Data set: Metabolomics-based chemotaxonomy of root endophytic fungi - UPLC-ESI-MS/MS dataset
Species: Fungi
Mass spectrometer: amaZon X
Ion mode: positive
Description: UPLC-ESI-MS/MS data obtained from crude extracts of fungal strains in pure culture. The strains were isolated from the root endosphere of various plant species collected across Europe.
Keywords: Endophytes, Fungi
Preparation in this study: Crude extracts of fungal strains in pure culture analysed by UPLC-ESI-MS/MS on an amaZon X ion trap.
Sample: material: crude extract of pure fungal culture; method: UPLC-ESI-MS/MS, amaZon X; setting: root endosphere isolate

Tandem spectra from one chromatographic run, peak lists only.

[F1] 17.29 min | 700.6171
1. (683.5881, 42)
2. (682.6193, 100)
3. (681.8523, 2)
4. (681.6224, 3)
5. (680.5439, 7)
6. (665.7671, 2)
7. (665.6224, 7)
8. (664.6525, 30)
9. (647.7764, 4)
10. (646.4980, 5)
11. (618.6870, 3)
12. (617.9191, 2)
13. (617.5717, 3)
14. (429.1150, 3)
15. (357.1343, 5)
16. (337.0218, 2)
17. (282.1561, 7)

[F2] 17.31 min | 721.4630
1. (638.5115, 3)
2. (637.0869, 4)
3. (621.4805, 2)
4. (593.4908, 2)
5. (580.4235, 5)
6. (579.3954, 21)
7. (578.4866, 100)
8. (577.5248, 9)
9. (504.2392, 2)
10. (398.0956, 5)
11. (397.1193, 23)
12. (395.1372, 2)
13. (315.9280, 2)

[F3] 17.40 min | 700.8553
1. (683.6113, 56)
2. (682.6279, 100)
3. (681.6198, 3)
4. (680.6943, 8)
5. (676.2095, 2)
6. (665.6768, 8)
7. (664.6018, 20)
8. (647.7825, 6)
9. (646.5893, 5)
10. (620.6785, 2)
11. (617.3544, 2)
12. (601.4826, 4)
13. (429.0424, 2)
14. (400.2178, 2)
15. (282.1880, 3)

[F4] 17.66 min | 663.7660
1. (641.0530, 4)
2. (635.2094, 6)
3. (628.6700, 5)
4. (620.9921, 8)
5. (615.9598, 6)
6. (608.9608, 5)
7. (608.3796, 25)
8. (607.3816, 91)
9. (580.3029, 5)
10. (552.3120, 9)
11. (552.0944, 10)
12. (551.9231, 8)
13. (551.2966, 100)
14. (534.0216, 5)
15. (523.4423, 16)
16. (496.1455, 11)
17. (495.1173, 27)
18. (439.8429, 9)

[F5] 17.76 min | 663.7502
1. (649.0215, 6)
2. (616.4260, 13)
3. (608.3265, 25)
4. (607.9601, 6)
5. (607.3115, 62)
6. (590.5530, 9)
7. (586.8029, 6)
8. (581.6174, 10)
9. (581.0404, 12)
10. (552.2878, 14)
11. (551.2261, 100)
12. (544.3384, 8)
13. (543.2133, 18)
14. (523.3860, 10)
15. (496.2502, 6)
16. (496.1131, 17)
17. (495.2040, 12)
18. (396.8969, 7)

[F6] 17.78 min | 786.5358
1. (784.7285, 63)
2. (782.6794, 38)
3. (776.2717, 37)
4. (757.3035, 50)
5. (748.5219, 73)
6. (741.3965, 48)
7. (739.0575, 78)
8. (738.8801, 79)
9. (738.6490, 56)
10. (738.1782, 55)
11. (723.9907, 62)
12. (710.7411, 82)
13. (704.5621, 94)
14. (703.8430, 58)
15. (702.8709, 49)
16. (686.7094, 37)
17. (522.5537, 92)
18. (488.0842, 100)

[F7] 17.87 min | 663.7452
1. (644.2045, 7)
2. (643.3080, 8)
3. (608.5163, 18)
4. (608.2688, 14)
5. (607.5300, 8)
6. (607.2671, 94)
7. (604.0217, 12)
8. (598.9906, 8)
9. (595.9598, 6)
10. (577.9286, 7)
11. (564.1537, 9)
12. (552.2271, 9)
13. (551.9644, 8)
14. (551.2322, 100)
15. (550.9834, 13)
16. (496.0889, 33)
17. (495.1329, 29)
18. (493.1328, 9)

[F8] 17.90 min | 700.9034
1. (697.1110, 8)
2. (683.6367, 10)
3. (683.4750, 29)
4. (682.6770, 100)
5. (667.8343, 10)
6. (665.5436, 19)
7. (664.6453, 24)
8. (664.0217, 7)
9. (647.2347, 9)
10. (639.9584, 8)
11. (637.3300, 7)
12. (623.9906, 7)
13. (609.0222, 7)
14. (603.5845, 11)
15. (601.4918, 8)
16. (570.5892, 9)
17. (414.3755, 9)
18. (372.2722, 7)

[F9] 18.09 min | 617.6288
1. (595.4535, 8)
2. (571.2102, 5)
3. (570.0173, 8)
4. (560.2915, 7)
5. (559.6613, 5)
6. (556.9961, 6)
7. (556.7964, 6)
8. (556.4437, 8)
9. (555.9456, 15)
10. (555.5690, 10)
11. (554.5451, 6)
12. (554.1987, 7)
13. (551.9607, 8)
14. (536.5793, 7)
15. (535.6799, 100)
16. (534.5923, 8)
17. (533.6315, 15)
18. (344.7642, 8)

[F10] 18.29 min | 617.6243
1. (615.9816, 9)
2. (600.1780, 9)
3. (561.1407, 9)
4. (558.1465, 15)
5. (557.8915, 32)
6. (557.1542, 16)
7. (556.9343, 9)
8. (556.5875, 12)
9. (555.9305, 35)
10. (555.4546, 12)
11. (555.1215, 15)
12. (554.0246, 10)
13. (547.3973, 9)
14. (535.6539, 100)
15. (534.5488, 14)
16. (533.6418, 27)
17. (476.9102, 10)
18. (344.8325, 11)

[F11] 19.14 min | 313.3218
1. (276.0383, 8)
2. (257.1177, 23)
3. (172.9906, 58)
4. (138.0217, 43)
5. (137.0167, 8)
6. (108.9621, 100)
